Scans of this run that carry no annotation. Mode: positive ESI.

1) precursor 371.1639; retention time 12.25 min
large, > 30 %: 371.1635
medium, 5–30 %: 104.9829
small, ≤ 5 %: 111.0444	118.0865	129.0547	223.1048	309.0795	338.2266

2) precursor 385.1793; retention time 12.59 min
large, > 30 %: 385.1790
small, ≤ 5 %: 176.8212	324.3267	381.2338

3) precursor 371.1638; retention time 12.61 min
large, > 30 %: 371.1629
medium, 5–30 %: 118.0861
small, ≤ 5 %: 104.9830	227.0000

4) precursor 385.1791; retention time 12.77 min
large, > 30 %: 385.1788
small, ≤ 5 %: 159.1624	324.3257	367.3161	381.0544

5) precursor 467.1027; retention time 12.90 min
large, > 30 %: 385.1788	467.1023
small, ≤ 5 %: 78.0321	95.0853

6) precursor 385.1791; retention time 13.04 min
large, > 30 %: 385.1793
medium, 5–30 %: 324.3268
small, ≤ 5 %: 212.0970	219.2094

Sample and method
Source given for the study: environmental samples
Instrument: Q Exactive
Preparation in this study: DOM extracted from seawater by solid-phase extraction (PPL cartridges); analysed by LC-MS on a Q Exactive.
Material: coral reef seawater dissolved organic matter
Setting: coral reef
Extract: solid-phase extraction (PPL)
Method: Q Exactive LC-MS
Data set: DOM - Curacao Coral Reef
Tags: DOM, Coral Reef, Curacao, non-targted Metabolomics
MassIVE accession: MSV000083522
